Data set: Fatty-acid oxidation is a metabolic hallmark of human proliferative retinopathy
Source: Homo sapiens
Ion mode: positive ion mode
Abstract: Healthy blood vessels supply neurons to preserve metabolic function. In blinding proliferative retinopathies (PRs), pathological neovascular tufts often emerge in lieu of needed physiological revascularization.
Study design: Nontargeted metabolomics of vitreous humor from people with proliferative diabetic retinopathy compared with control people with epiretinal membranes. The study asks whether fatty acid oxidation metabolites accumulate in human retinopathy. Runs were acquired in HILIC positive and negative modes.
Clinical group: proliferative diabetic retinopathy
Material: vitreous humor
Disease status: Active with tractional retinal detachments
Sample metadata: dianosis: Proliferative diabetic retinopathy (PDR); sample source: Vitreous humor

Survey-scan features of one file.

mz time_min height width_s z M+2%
153.127 1.86 3.4e5 11 - -
281.175 1.86 3.3e5 9 - -
285.170 1.86 3.1e5 7 - -
295.190 1.86 2.6e5 10 - -
360.201 1.86 2.6e5 8 - -
302.160 1.86 2.6e5 5 - -
205.159 1.86 2.4e5 9 - -
448.254 1.86 2.2e5 8 - -
258.170 1.86 2.2e5 4 - -
369.183 1.86 2.1e5 3 - -
246.134 1.86 2.1e5 4 - -
258.134 1.86 2.1e5 4 - -
85.065 1.86 2.1e5 11 - -
327.180 1.86 2.0e5 16 - -
360.238 1.86 1.8e5 7 - -
362.181 1.86 1.7e5 5 - -
185.154 1.86 1.5e5 12 - -
358.222 1.86 1.5e5 7 - -
307.190 1.86 1.5e5 14 - -
344.207 1.86 1.5e5 8 - -
304.212 1.86 1.4e5 3 - -
155.047 1.87 1.9e6 3 - -
113.060 1.87 1.6e6 10 - -
318.191 1.87 1.5e6 4 1 -
174.149 1.87 1.4e6 3 1 -
195.138 1.87 9.2e5 7 1 -
157.086 1.87 8.6e5 7 - -
87.044 1.87 8.5e5 4 - -
205.143 1.87 6.3e5 3 - -
235.169 1.87 6.2e5 12 - -
111.044 1.87 5.0e5 16 - -
392.228 1.87 4.2e5 12 - -
179.143 1.87 3.4e5 8 - -
221.153 1.87 3.2e5 10 - -
183.138 1.87 2.6e5 10 - -
390.212 1.87 2.6e5 9 - -
316.175 1.87 2.3e5 12 - -
185.081 1.87 2.3e5 7 - -
344.243 1.87 2.1e5 5 - -
404.228 1.87 2.0e5 6 - -
159.065 1.87 2.0e5 4 - -
380.228 1.87 2.0e5 5 - -
263.164 1.87 2.0e5 10 - -
141.055 1.87 2.0e5 6 - -
408.223 1.87 1.9e5 8 - -
525.197 1.87 1.7e5 9 - -
288.144 1.87 1.7e5 4 - -
306.191 1.87 1.7e5 6 - -
217.107 1.88 2.2e6 4 1 6
173.081 1.88 2.2e6 3 1 -
273.170 1.88 1.7e6 3 1 -
255.159 1.88 9.7e5 4 1 -
145.122 1.88 8.1e5 3 - -
332.170 1.88 5.3e5 4 - -
276.144 1.88 4.7e5 4 - -
213.148 1.88 3.9e5 5 - -
271.154 1.88 3.7e5 6 - -
261.242 1.88 2.9e5 4 - -
336.238 1.88 2.8e5 3 - -
374.217 1.88 2.7e5 7 - -
348.202 1.88 2.3e5 8 - -
434.238 1.88 2.1e5 6 - -
348.165 1.88 1.7e5 4 - -
350.181 1.88 1.6e5 5 - -
325.165 1.88 1.5e5 6 - -
189.148 1.88 1.4e5 4 - -
313.162 1.89 1.1e6 3 1 -
171.101 1.89 9.0e5 10 - -
89.060 1.89 5.3e5 6 - -
241.107 1.89 3.2e5 4 - -
325.201 1.89 2.9e5 12 - -
229.107 1.89 2.9e5 5 - -
215.128 1.89 2.8e5 17 - -
244.154 1.89 2.5e5 4 - -
262.165 1.89 2.5e5 3 - -
346.186 1.89 2.0e5 12 - -
330.191 1.89 1.8e5 6 - -
364.196 1.89 1.7e5 8 - -
130.086 1.89 1.7e5 10 - -
406.207 1.89 1.5e5 8 - -
306.155 1.89 1.5e5 3 - -
276.180 1.89 1.4e5 7 - -
274.165 1.90 1.0e6 4 - -
133.065 1.90 7.9e5 7 - -
107.070 1.90 6.0e5 9 - -
320.170 1.90 3.9e5 5 - -
229.143 1.90 3.5e5 6 - -
317.305 1.90 2.6e5 3 - -
359.206 1.90 2.2e5 6 - -
120.089 1.91 2.2e6 2 - -
415.194 1.91 9.3e5 5 1 -
272.149 1.91 4.4e5 5 - -
303.289 1.91 2.8e5 4 - -
274.128 1.91 2.3e5 4 - -
429.227 1.91 2.2e5 3 - -
246.170 1.91 2.0e5 7 - -
91.054 1.92 9.7e5 4 - -
438.379 1.92 1.4e5 3 - -
228.196 1.92 1.9e6 9 - -
129.055 1.92 8.0e5 4 - -
289.274 1.92 7.8e5 5 1 -
212.020 1.92 6.2e5 4 - -
277.107 1.92 4.6e5 4 - -
446.254 1.92 3.0e5 4 - -
203.106 1.92 1.8e5 5 - -
364.233 1.92 1.8e5 6 - -
108.058 1.92 1.7e5 3 - -
414.986 1.92 1.6e5 3 - -
145.049 1.92 1.6e5 3 - -
176.107 1.92 1.6e5 3 - -
107.085 1.93 2.1e6 5 1 -
133.065 1.93 1.4e6 3 1 -
147.065 1.93 1.2e6 5 - -
239.128 1.93 8.8e5 8 - -
103.801 1.93 8.2e5 4 - -
312.326 1.93 6.0e5 5 1 -
416.175 1.93 4.7e5 4 1 -
117.070 1.93 4.7e5 3 - -
127.039 1.93 4.2e5 4 - -
416.227 1.93 3.9e5 5 - -
105.070 1.93 3.5e5 5 - -
376.233 1.93 3.0e5 11 - -
104.052 1.93 2.7e5 4 - -
414.255 1.93 2.7e5 4 - -
173.096 1.93 2.4e5 4 - -
459.249 1.93 2.1e5 4 - -
355.284 1.93 1.7e5 4 - -
275.258 1.94 6.4e5 4 - -
260.149 1.94 5.6e5 7 - -
279.123 1.94 4.6e5 5 - -
340.357 1.94 3.1e5 4 - -
488.300 1.94 2.7e5 4 - -
415.440 1.94 2.0e5 3 - -
367.201 1.94 1.9e5 3 - -
464.249 1.94 1.8e5 10 - -
81.033 1.94 1.7e5 3 - -
215.089 1.94 1.6e5 4 - -
309.133 1.94 1.4e5 5 - -
213.102 1.95 2.2e6 4 1 -
240.159 1.95 4.5e5 4 - -
450.269 1.95 4.2e5 5 - -
308.295 1.95 3.6e5 3 - -
212.094 1.95 2.8e5 3 - -
320.207 1.95 2.5e5 9 - -
186.185 1.95 1.9e5 4 - -
375.201 1.95 1.8e5 3 - -
514.316 1.95 1.7e5 3 - -
285.094 1.96 2.1e6 4 1 -
173.132 1.96 2.0e6 3 1 -
193.159 1.96 1.3e6 4 1 -
181.159 1.96 6.4e5 4 - -
227.164 1.96 5.4e5 4 - -
431.384 1.96 4.1e5 4 - -
278.160 1.96 3.6e5 6 - -
273.133 1.96 3.2e5 5 - -
128.107 1.96 3.0e5 5 - -
224.164 1.96 2.9e5 4 - -
242.175 1.96 2.7e5 4 - -
131.085 1.96 2.7e5 4 - -
143.070 1.96 2.6e5 14 - -
286.144 1.96 1.8e5 6 - -
290.160 1.97 2.1e6 4 1 -
155.070 1.97 1.4e6 4 1 -
383.327 1.97 1.4e6 4 1 -
211.169 1.97 1.3e6 4 1 -
163.148 1.97 8.8e5 4 - -
336.290 1.97 6.9e5 4 1 -
254.211 1.97 5.7e5 4 - -
170.154 1.97 3.7e5 4 - -
368.316 1.97 3.3e5 7 - -
245.175 1.97 2.7e5 4 - -
250.178 1.97 1.7e5 3 - -
237.185 1.98 7.6e5 5 - -
175.148 1.98 7.4e5 4 - -
247.227 1.98 5.3e5 3 - -
381.217 1.98 2.9e5 6 - -
359.206 1.98 2.4e5 3 - -
408.308 1.98 2.4e5 4 - -
508.311 1.98 2.0e5 3 - -
94.065 1.98 1.8e5 13 - -
218.117 1.99 8.1e5 6 1 -
190.122 1.99 2.8e5 6 - -
234.134 1.99 2.7e5 5 - -
289.165 1.99 2.5e5 3 - -
332.207 1.99 2.3e5 5 - -
324.201 1.99 2.1e5 3 - -
315.180 1.99 2.1e5 4 - -
151.148 1.99 1.4e5 3 - -
265.003 1.99 2.1e6 4 - -
279.019 1.99 7.3e5 4 - -
361.331 1.99 7.1e5 3 - -
401.337 1.99 6.2e5 3 1 -
378.358 1.99 5.3e5 3 - -
282.279 1.99 5.0e5 3 - -
270.279 1.99 3.2e5 3 - -
329.157 1.99 2.9e5 4 - -
306.243 1.99 2.5e5 3 - -
352.233 1.99 2.4e5 3 - -
178.086 1.99 2.0e5 5 - -
233.211 1.99 1.9e5 2 - -
